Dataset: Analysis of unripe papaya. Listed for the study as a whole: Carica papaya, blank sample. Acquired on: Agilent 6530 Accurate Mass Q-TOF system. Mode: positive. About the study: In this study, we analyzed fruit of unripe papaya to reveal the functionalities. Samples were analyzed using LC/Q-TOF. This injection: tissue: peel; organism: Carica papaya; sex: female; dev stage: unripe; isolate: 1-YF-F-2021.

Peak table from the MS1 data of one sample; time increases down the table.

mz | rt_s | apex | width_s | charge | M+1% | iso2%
151.042 | 1092 | 1.3e3 | 40 | - | - | -
175.976 | 1093 | 1.9e3 | 21 | - | - | -
124.963 | 1093 | 1.4e3 | 11 | - | - | -
232.117 | 1093 | 1.7e3 | 3 | - | - | -
694.136 | 1095 | 1.2e3 | 4 | - | - | -
232.119 | 1095 | 1.6e3 | 2 | - | - | -
111.984 | 1096 | 1.5e3 | 70 | - | - | -
116.976 | 1096 | 1.3e3 | 20 | - | - | -
182.979 | 1097 | 1.7e3 | 10 | - | - | -
103.956 | 1098 | 1.5e3 | 31 | - | - | -
182.982 | 1099 | 1.3e3 | 2 | - | - | -
96.961 | 1099 | 1.6e3 | 18 | - | - | -
140.955 | 1101 | 2.6e3 | 2 | - | - | -
395.073 | 1102 | 2.4e3 | 4 | - | - | -
88.932 | 1102 | 1.3e3 | 85 | - | - | -
247.186 | 1103 | 1.3e3 | 6 | - | - | -
113.963 | 1103 | 1.9e3 | 29 | - | - | -
109.944 | 1104 | 1.3e3 | 27 | - | - | -
175.976 | 1105 | 1.5e3 | 6 | - | - | -
248.194 | 1105 | 1.4e3 | 4 | - | - | -
124.962 | 1106 | 1.3e3 | 13 | - | - | -
175.976 | 1107 | 1.7e3 | 8 | - | - | -
182.978 | 1108 | 1.7e3 | 4 | - | - | -
489.330 | 1110 | 2.2e3 | 6 | - | - | -
133.013 | 1111 | 1.4e3 | 22 | - | - | -
246.176 | 1113 | 1.8e3 | 4 | - | - | -
157.965 | 1114 | 1.3e3 | 2 | - | - | -
252.184 | 1114 | 1.4e3 | 2 | - | - | -
99.926 | 1115 | 1.3e3 | 11 | - | - | -
239.182 | 1115 | 1.6e3 | 2 | - | - | -
207.087 | 1115 | 1.4e3 | 12 | - | - | -
131.930 | 1116 | 1.4e3 | 25 | - | - | -
272.213 | 1116 | 1.3e3 | 4 | - | - | -
183.184 | 1118 | 3.0e3 | 4 | - | - | -
157.966 | 1119 | 1.3e3 | 2 | - | - | -
144.981 | 1119 | 1.3e3 | 16 | - | - | -
182.982 | 1120 | 1.4e3 | 2 | - | - | -
99.926 | 1120 | 1.3e3 | 7 | - | - | -
121.139 | 1120 | 1.8e3 | 10 | - | - | -
479.375 | 1121 | 2.3e3 | 5 | - | - | -
151.043 | 1121 | 1.2e3 | 7 | - | - | -
248.193 | 1121 | 1.5e3 | 2 | - | - | -
271.206 | 1122 | 1.4e3 | 2 | - | - | -
175.976 | 1123 | 1.6e3 | 14 | - | - | -
245.672 | 1125 | 1.3e3 | 4 | - | - | -
237.170 | 1125 | 1.3e3 | 3 | - | - | -
240.191 | 1126 | 2.0e3 | 3 | - | - | -
369.274 | 1126 | 2.2e3 | 4 | - | - | -
154.966 | 1127 | 1.2e3 | 6 | - | - | -
182.978 | 1127 | 1.7e3 | 17 | - | - | -
133.013 | 1128 | 1.7e3 | 10 | - | - | -
182.977 | 1129 | 1.5e3 | 2 | - | - | -
175.976 | 1132 | 1.7e3 | 10 | - | - | -
270.205 | 1132 | 1.6e3 | 7 | - | - | -
245.173 | 1132 | 1.5e3 | 2 | - | - | -
131.929 | 1133 | 1.3e3 | 4 | - | - | -
245.170 | 1134 | 1.3e3 | 4 | - | - | -
140.954 | 1134 | 2.7e3 | 7 | - | - | -
182.980 | 1134 | 1.6e3 | 2 | - | - | -
240.196 | 1135 | 2.8e3 | 4 | - | - | -
87.925 | 1137 | 1.5e3 | 12 | - | - | -
111.982 | 1137 | 1.4e3 | 2 | - | - | -
457.121 | 1137 | 2.5e3 | 5 | - | - | -
413.155 | 1137 | 1.8e3 | 5 | - | - | -
427.170 | 1137 | 2.5e3 | 6 | 1 | 23 | -
159.022 | 1137 | 1.3e3 | 3 | - | - | -
249.061 | 1138 | 1.7e3 | 5 | - | - | -
107.051 | 1138 | 1.5e3 | 4 | - | - | -
231.049 | 1138 | 2.9e3 | 4 | - | - | -
145.049 | 1138 | 1.8e3 | 4 | - | - | -
151.042 | 1138 | 1.4e3 | 10 | - | - | -
817.136 | 1138 | 1.3e3 | 3 | - | - | -
127.038 | 1138 | 2.8e3 | 4 | - | - | -
477.058 | 1138 | 1.7e3 | 4 | - | - | -
133.014 | 1139 | 1.3e3 | 8 | - | - | -
140.954 | 1141 | 3.1e3 | 24 | - | - | -
121.139 | 1143 | 2.1e3 | 8 | - | - | -
239.184 | 1143 | 1.9e3 | 4 | - | - | -
165.055 | 1146 | 2.9e3 | 4 | - | - | -
239.188 | 1146 | 1.4e3 | 2 | - | - | -
128.950 | 1148 | 1.7e3 | 2 | - | - | -
151.043 | 1148 | 1.5e3 | 5 | - | - | -
246.177 | 1148 | 2.5e3 | 5 | - | - | -
254.195 | 1150 | 1.4e3 | 4 | - | - | -
109.945 | 1150 | 1.4e3 | 40 | - | - | -
182.981 | 1151 | 1.4e3 | 5 | - | - | -
112.956 | 1151 | 1.2e3 | 5 | - | - | -
207.085 | 1152 | 1.2e3 | 5 | - | - | -
182.980 | 1155 | 1.7e3 | 3 | - | - | -
131.930 | 1156 | 1.3e3 | 15 | - | - | -
124.963 | 1156 | 1.4e3 | 63 | - | - | -
207.086 | 1157 | 1.3e3 | 7 | - | - | -
177.054 | 1157 | 2.6e3 | 5 | - | - | -
121.139 | 1157 | 1.9e3 | 12 | - | - | -
182.977 | 1158 | 1.3e3 | 2 | - | - | -
924.014 | 1158 | 3.0e3 | 9 | - | - | -
128.952 | 1158 | 1.9e3 | 56 | - | - | -
175.976 | 1158 | 1.7e3 | 27 | - | - | -
151.042 | 1163 | 1.6e3 | 29 | - | - | -
103.956 | 1163 | 1.6e3 | 56 | - | - | -
88.932 | 1164 | 1.3e3 | 27 | - | - | -
121.139 | 1165 | 2.0e3 | 18 | - | - | -
207.085 | 1167 | 1.3e3 | 4 | - | - | -
182.977 | 1167 | 1.7e3 | 4 | - | - | -
140.954 | 1169 | 2.6e3 | 22 | - | - | -
175.976 | 1169 | 1.7e3 | 43 | - | - | -
425.301 | 1171 | 1.5e3 | 4 | - | - | -
133.013 | 1172 | 1.3e3 | 28 | - | - | -
182.980 | 1172 | 1.7e3 | 3 | - | - | -
109.944 | 1174 | 1.4e3 | 25 | - | - | -
238.680 | 1177 | 1.6e3 | 7 | - | - | -
99.926 | 1178 | 1.4e3 | 39 | - | - | -
694.141 | 1178 | 1.2e3 | 12 | - | - | -
113.963 | 1179 | 1.6e3 | 42 | - | - | -
182.980 | 1182 | 1.8e3 | 9 | - | - | -
124.963 | 1185 | 1.2e3 | 10 | - | - | -
128.952 | 1186 | 2.1e3 | 5 | - | - | -
128.954 | 1188 | 1.6e3 | 1 | - | - | -
131.930 | 1188 | 1.3e3 | 19 | - | - | -
111.984 | 1190 | 1.6e3 | 64 | - | - | -
96.962 | 1190 | 1.6e3 | 47 | - | - | -
238.682 | 1192 | 1.3e3 | 4 | - | - | -
57.070 | 1192 | 1.3e3 | 9 | - | - | -
182.979 | 1192 | 1.7e3 | 5 | - | - | -
140.954 | 1196 | 3.0e3 | 16 | - | - | -
523.334 | 1198 | 1.2e3 | 4 | - | - | -
694.135 | 1199 | 1.4e3 | 3 | - | - | -
182.979 | 1200 | 1.6e3 | 8 | - | - | -
99.925 | 1200 | 1.4e3 | 4 | - | - | -
238.682 | 1200 | 1.3e3 | 2 | - | - | -
124.963 | 1200 | 1.3e3 | 26 | - | - | -
360.104 | 1205 | 1.5e3 | 4 | - | - | -
355.149 | 1205 | 2.5e3 | 4 | - | - | -
128.952 | 1206 | 1.8e3 | 39 | - | - | -
182.979 | 1206 | 2.0e3 | 18 | - | - | -
252.178 | 1207 | 2.0e3 | 5 | - | - | -
218.210 | 1208 | 2.3e3 | 5 | - | - | -
175.976 | 1209 | 1.4e3 | 11 | - | - | -
140.954 | 1211 | 2.6e3 | 37 | - | - | -
309.227 | 1214 | 2.1e3 | 8 | - | - | -
175.975 | 1218 | 1.4e3 | 3 | - | - | -
131.929 | 1219 | 1.5e3 | 22 | - | - | -
207.159 | 1220 | 2.6e3 | 8 | - | - | -
99.926 | 1223 | 1.3e3 | 46 | - | - | -
175.977 | 1224 | 1.3e3 | 10 | - | - | -
507.344 | 1227 | 1.5e3 | 2 | - | - | -
109.944 | 1227 | 1.5e3 | 66 | - | - | -
182.980 | 1228 | 1.8e3 | 14 | - | - | -
101.064 | 1232 | 1.4e3 | 6 | - | - | -
129.054 | 1232 | 2.0e3 | 12 | - | - | -
175.976 | 1235 | 1.3e3 | 15 | - | - | -
101.065 | 1237 | 1.5e3 | 4 | - | - | -
96.960 | 1239 | 1.3e3 | 1 | - | - | -
113.963 | 1241 | 1.8e3 | 50 | - | - | -
88.932 | 1242 | 1.3e3 | 11 | - | - | -
238.181 | 1243 | 2.4e3 | 5 | - | - | -
223.064 | 1245 | 1.4e3 | 9 | - | - | -
251.186 | 1245 | 1.5e3 | 3 | - | - | -
96.962 | 1247 | 1.3e3 | 12 | - | - | -
175.975 | 1248 | 1.5e3 | 12 | - | - | -
426.285 | 1249 | 1.4e3 | 4 | - | - | -
77.502 | 1249 | 1.3e3 | 5 | - | - | -
124.963 | 1249 | 1.4e3 | 23 | - | - | -
238.181 | 1249 | 2.0e3 | 13 | - | - | -
107.072 | 1251 | 1.4e3 | 18 | - | - | -
182.976 | 1252 | 1.6e3 | 4 | - | - | -
77.502 | 1253 | 1.2e3 | 9 | - | - | -
113.964 | 1254 | 1.4e3 | 15 | - | - | -
184.115 | 1255 | 1.5e3 | 13 | - | - | -
103.956 | 1257 | 1.4e3 | 49 | - | - | -
238.179 | 1257 | 1.9e3 | 15 | - | - | -
175.976 | 1258 | 1.4e3 | 6 | - | - | -
140.954 | 1260 | 2.6e3 | 51 | - | - | -
182.979 | 1260 | 1.7e3 | 6 | - | - | -
128.951 | 1262 | 1.4e3 | 1 | - | - | -
128.953 | 1262 | 1.3e3 | 6 | - | - | -
184.114 | 1263 | 1.5e3 | 5 | - | - | -
495.379 | 1263 | 2.2e3 | 6 | - | - | -
342.263 | 1267 | 2.3e3 | 5 | - | - | -
131.929 | 1269 | 1.3e3 | 5 | - | - | -
128.952 | 1269 | 1.6e3 | 26 | - | - | -
238.181 | 1270 | 1.6e3 | 4 | - | - | -
154.966 | 1270 | 1.2e3 | 3 | - | - | -
182.980 | 1272 | 1.5e3 | 1 | - | - | -
171.148 | 1272 | 2.1e3 | 8 | - | - | -
694.143 | 1272 | 1.4e3 | 2 | - | - | -
184.115 | 1274 | 1.4e3 | 9 | - | - | -
223.064 | 1274 | 1.5e3 | 24 | - | - | -
182.978 | 1274 | 1.7e3 | 7 | - | - | -
238.180 | 1276 | 1.6e3 | 6 | - | - | -
124.963 | 1277 | 1.2e3 | 15 | - | - | -
182.976 | 1280 | 1.6e3 | 2 | - | - | -
88.932 | 1280 | 1.3e3 | 25 | - | - | -
223.065 | 1280 | 1.8e3 | 5 | - | - | -
217.105 | 1283 | 1.2e3 | 2 | - | - | -
223.065 | 1283 | 1.3e3 | 3 | - | - | -
238.181 | 1287 | 1.6e3 | 2 | - | - | -
131.930 | 1287 | 1.5e3 | 50 | - | - | -
175.975 | 1288 | 1.4e3 | 27 | - | - | -
182.976 | 1288 | 1.4e3 | 2 | - | - | -
109.944 | 1288 | 1.4e3 | 35 | - | - | -
223.063 | 1290 | 1.2e3 | 4 | - | - | -
408.307 | 1292 | 1.4e3 | 7 | - | - | -
924.014 | 1293 | 2.6e3 | 22 | - | - | -
128.952 | 1294 | 1.4e3 | 10 | - | - | -
238.181 | 1295 | 1.4e3 | 4 | - | - | -
223.064 | 1296 | 1.8e3 | 17 | - | - | -
384.296 | 1298 | 1.3e3 | 12 | - | - | -
223.062 | 1301 | 1.4e3 | 4 | - | - | -
238.181 | 1303 | 1.5e3 | 11 | - | - | -
128.954 | 1303 | 1.2e3 | 4 | - | - | -
140.954 | 1304 | 2.6e3 | 24 | - | - | -
131.929 | 1305 | 1.5e3 | 5 | - | - | -
96.961 | 1306 | 1.3e3 | 21 | - | - | -
157.999 | 1308 | 2.0e3 | 2 | - | - | -
140.953 | 1311 | 2.5e3 | 1 | - | - | -
131.929 | 1313 | 1.4e3 | 10 | - | - | -
140.957 | 1313 | 2.0e3 | 2 | - | - | -
694.141 | 1314 | 1.3e3 | 12 | - | - | -
238.178 | 1314 | 1.5e3 | 2 | - | - | -
924.014 | 1314 | 3.0e3 | 22 | - | - | -
128.952 | 1316 | 1.4e3 | 20 | - | - | -
238.182 | 1316 | 1.2e3 | 2 | - | - | -
182.980 | 1318 | 1.7e3 | 4 | - | - | -
223.065 | 1318 | 1.6e3 | 11 | - | - | -
217.106 | 1318 | 1.4e3 | 18 | - | - | -
158.001 | 1322 | 2.3e3 | 23 | - | - | -
182.981 | 1322 | 1.8e3 | 5 | - | - | -
131.930 | 1325 | 1.3e3 | 8 | - | - | -
182.978 | 1325 | 1.9e3 | 7 | - | - | -
140.955 | 1328 | 2.3e3 | 24 | - | - | -
113.963 | 1329 | 1.9e3 | 73 | - | - | -
175.976 | 1329 | 1.4e3 | 27 | - | - | -
124.963 | 1329 | 1.2e3 | 41 | - | - | -
109.944 | 1330 | 1.4e3 | 30 | - | - | -
121.138 | 1331 | 2.3e3 | 21 | - | - | -
223.064 | 1332 | 2.2e3 | 11 | - | - | -
924.015 | 1333 | 2.9e3 | 21 | - | - | -
105.034 | 1333 | 1.2e3 | 4 | - | - | -
189.203 | 1333 | 1.7e3 | 5 | - | - | -
182.978 | 1334 | 1.7e3 | 7 | - | - | -
158.001 | 1335 | 2.3e3 | 29 | - | - | -
111.045 | 1336 | 2.6e3 | 10 | - | - | -
694.137 | 1337 | 1.3e3 | 11 | - | - | -
238.180 | 1337 | 1.4e3 | 20 | - | - | -
182.975 | 1338 | 1.7e3 | 3 | - | - | -
131.930 | 1338 | 1.5e3 | 32 | - | - | -
115.075 | 1339 | 1.7e3 | 10 | - | - | -
96.962 | 1340 | 1.3e3 | 24 | - | - | -
217.107 | 1340 | 1.2e3 | 9 | - | - | -
140.955 | 1340 | 2.3e3 | 11 | - | - | -
175.096 | 1341 | 2.8e3 | 8 | - | - | -
144.981 | 1341 | 1.3e3 | 9 | - | - | -
223.064 | 1342 | 1.6e3 | 9 | - | - | -
59.053 | 1343 | 1.2e3 | 10 | - | - | -
182.977 | 1343 | 1.8e3 | 14 | - | - | -
924.015 | 1347 | 2.7e3 | 22 | - | - | -
101.070 | 1348 | 1.3e3 | 5 | - | - | -
238.181 | 1348 | 1.2e3 | 5 | - | - | -
128.952 | 1350 | 1.3e3 | 6 | - | - | -
140.955 | 1351 | 2.5e3 | 15 | - | - | -
123.045 | 1351 | 1.4e3 | 7 | - | - | -
217.108 | 1352 | 1.3e3 | 11 | - | - | -
182.979 | 1355 | 2.2e3 | 8 | - | - | -
128.952 | 1359 | 1.4e3 | 11 | - | - | -
131.930 | 1360 | 1.3e3 | 3 | - | - | -
694.141 | 1361 | 1.2e3 | 6 | - | - | -
217.107 | 1364 | 1.3e3 | 6 | - | - | -
182.977 | 1364 | 1.6e3 | 6 | - | - | -
87.925 | 1364 | 1.5e3 | 22 | - | - | -
157.998 | 1365 | 1.7e3 | 3 | - | - | -
238.183 | 1365 | 1.4e3 | 3 | - | - | -
101.070 | 1365 | 1.2e3 | 26 | - | - | -
223.067 | 1365 | 1.8e3 | 2 | - | - | -
217.108 | 1365 | 1.2e3 | 3 | - | - | -
131.930 | 1367 | 1.5e3 | 22 | - | - | -
109.944 | 1368 | 1.4e3 | 43 | - | - | -
182.981 | 1369 | 1.7e3 | 2 | - | - | -
128.951 | 1370 | 1.2e3 | 2 | - | - | -
128.953 | 1374 | 1.3e3 | 7 | - | - | -
140.956 | 1375 | 2.2e3 | 21 | - | - | -
158.001 | 1376 | 1.5e3 | 8 | - | - | -
113.963 | 1377 | 1.7e3 | 13 | - | - | -
217.108 | 1378 | 1.4e3 | 8 | - | - | -
88.932 | 1378 | 1.2e3 | 9 | - | - | -
223.064 | 1379 | 2.2e3 | 36 | - | - | -
182.979 | 1379 | 1.5e3 | 3 | - | - | -
493.333 | 1383 | 1.8e3 | 2 | - | - | -
182.979 | 1383 | 1.6e3 | 1 | - | - | -
77.502 | 1383 | 1.2e3 | 1 | - | - | -
223.062 | 1383 | 1.9e3 | 2 | - | - | -
158.001 | 1383 | 1.7e3 | 13 | - | - | -
408.309 | 1383 | 1.3e3 | 5 | - | - | -
223.065 | 1384 | 1.9e3 | 1 | - | - | -
217.107 | 1386 | 1.4e3 | 12 | - | - | -
223.066 | 1387 | 1.6e3 | 2 | - | - | -
140.955 | 1391 | 2.4e3 | 18 | - | - | -
87.925 | 1395 | 1.5e3 | 70 | - | - | -
924.015 | 1397 | 2.8e3 | 21 | - | - | -
182.978 | 1398 | 1.9e3 | 21 | - | - | -
239.128 | 1398 | 1.5e3 | 24 | - | - | -
109.944 | 1399 | 1.3e3 | 18 | - | - | -
140.958 | 1400 | 2.0e3 | 2 | - | - | -
163.075 | 1400 | 1.2e3 | 19 | - | - | -
113.963 | 1402 | 1.3e3 | 7 | - | - | -
158.000 | 1403 | 1.4e3 | 26 | - | - | -
101.071 | 1404 | 1.4e3 | 47 | - | - | -
172.962 | 1404 | 1.2e3 | 2 | - | - | -
140.954 | 1405 | 1.8e3 | 1 | - | - | -
182.976 | 1405 | 1.5e3 | 1 | - | - | -
103.956 | 1405 | 1.4e3 | 22 | - | - | -
694.141 | 1406 | 1.3e3 | 21 | - | - | -
140.954 | 1407 | 2.0e3 | 2 | - | - | -
140.957 | 1407 | 1.9e3 | 5 | - | - | -
182.978 | 1407 | 1.5e3 | 4 | - | - | -
214.179 | 1408 | 1.4e3 | 8 | - | - | -
223.064 | 1408 | 2.3e3 | 40 | - | - | -
182.973 | 1408 | 1.5e3 | 2 | - | - | -
217.107 | 1410 | 1.7e3 | 20 | - | - | -
214.179 | 1411 | 1.5e3 | 7 | - | - | -
924.014 | 1411 | 2.8e3 | 21 | - | - | -
182.980 | 1413 | 2.0e3 | 10 | - | - | -
490.335 | 1415 | 1.4e3 | 5 | - | - | -
59.051 | 1417 | 3.0e3 | 6 | - | - | -
261.107 | 1417 | 1.4e3 | 2 | - | - | -
111.984 | 1417 | 1.4e3 | 94 | - | - | -
115.111 | 1418 | 2.4e3 | 6 | - | - | -
131.930 | 1419 | 1.8e3 | 15 | - | - | -
408.307 | 1419 | 1.2e3 | 6 | - | - | -
239.131 | 1419 | 1.7e3 | 7 | - | - | -
487.315 | 1419 | 1.5e3 | 4 | - | - | -
140.958 | 1420 | 1.6e3 | 4 | - | - | -
239.127 | 1420 | 2.0e3 | 3 | - | - | -
182.977 | 1423 | 1.6e3 | 8 | - | - | -
239.128 | 1423 | 2.5e3 | 3 | - | - | -
157.998 | 1424 | 1.4e3 | 2 | - | - | -
223.066 | 1426 | 2.0e3 | 3 | - | - | -
140.955 | 1428 | 2.3e3 | 33 | - | - | -
299.181 | 1430 | 1.4e3 | 6 | - | - | -
115.076 | 1430 | 2.3e3 | 6 | - | - | -
182.979 | 1430 | 2.1e3 | 4 | - | - | -
221.138 | 1430 | 1.9e3 | 6 | - | - | -
217.107 | 1431 | 2.1e3 | 22 | - | - | -
223.063 | 1431 | 2.1e3 | 35 | - | - | -
158.001 | 1431 | 1.4e3 | 17 | - | - | -
101.071 | 1431 | 1.5e3 | 6 | - | - | -
109.944 | 1431 | 1.3e3 | 8 | - | - | -
128.952 | 1432 | 1.4e3 | 55 | - | - | -
492.350 | 1434 | 2.9e3 | 4 | - | - | -
163.038 | 1436 | 2.1e3 | 6 | - | - | -
238.180 | 1437 | 1.3e3 | 4 | - | - | -
182.979 | 1438 | 2.0e3 | 12 | - | - | -
924.013 | 1439 | 3.0e3 | 21 | - | - | -
131.930 | 1440 | 1.5e3 | 24 | - | - | -
101.072 | 1442 | 1.7e3 | 10 | - | - | -
694.142 | 1444 | 1.3e3 | 13 | - | - | -
111.984 | 1444 | 1.2e3 | 14 | - | - | -
313.162 | 1444 | 1.9e3 | 5 | - | - | -
277.084 | 1444 | 1.5e3 | 7 | - | - | -
291.180 | 1445 | 2.2e3 | 5 | - | - | -
182.980 | 1446 | 1.6e3 | 2 | - | - | -
140.955 | 1446 | 1.7e3 | 7 | - | - | -
291.181 | 1447 | 1.6e3 | 2 | - | - | -
111.984 | 1447 | 1.3e3 | 29 | - | - | -
101.070 | 1449 | 1.8e3 | 12 | - | - | -
182.976 | 1449 | 1.5e3 | 5 | - | - | -
101.073 | 1450 | 1.3e3 | 2 | - | - | -
240.131 | 1450 | 3.1e3 | 13 | - | - | -
262.113 | 1450 | 3.0e3 | 13 | - | - | -
277.083 | 1450 | 1.6e3 | 6 | - | - | -
77.039 | 1452 | 1.6e3 | 14 | - | - | -
113.963 | 1454 | 1.5e3 | 42 | - | - | -
182.979 | 1455 | 1.6e3 | 4 | - | - | -
223.063 | 1456 | 2.1e3 | 12 | - | - | -
182.977 | 1457 | 1.7e3 | 2 | - | - | -
924.015 | 1459 | 2.7e3 | 18 | - | - | -
343.296 | 1459 | 1.3e3 | 4 | - | - | -
140.958 | 1461 | 1.5e3 | 6 | - | - | -
101.074 | 1461 | 1.2e3 | 3 | - | - | -
284.186 | 1463 | 2.6e3 | 8 | - | - | -
189.019 | 1464 | 1.3e3 | 6 | - | - | -
256.155 | 1465 | 1.3e3 | 2 | - | - | -
329.023 | 1466 | 1.4e3 | 7 | - | - | -
182.979 | 1466 | 1.6e3 | 10 | - | - | -
123.044 | 1466 | 1.9e3 | 7 | - | - | -
694.140 | 1467 | 1.3e3 | 15 | - | - | -
101.071 | 1468 | 1.8e3 | 21 | - | - | -
131.928 | 1470 | 1.3e3 | 2 | - | - | -
227.131 | 1471 | 1.5e3 | 3 | - | - | -
87.926 | 1471 | 1.5e3 | 9 | - | - | -
252.160 | 1473 | 1.3e3 | 6 | - | - | -
199.179 | 1473 | 1.7e3 | 5 | - | - | -
227.127 | 1473 | 2.1e3 | 5 | - | - | -
223.063 | 1475 | 2.6e3 | 15 | - | - | -
140.956 | 1476 | 1.9e3 | 21 | - | - | -
121.139 | 1477 | 2.5e3 | 21 | - | - | -
182.977 | 1477 | 1.6e3 | 3 | - | - | -
924.015 | 1482 | 2.7e3 | 21 | - | - | -
182.980 | 1483 | 1.5e3 | 1 | - | - | -
140.957 | 1484 | 1.9e3 | 21 | - | - | -
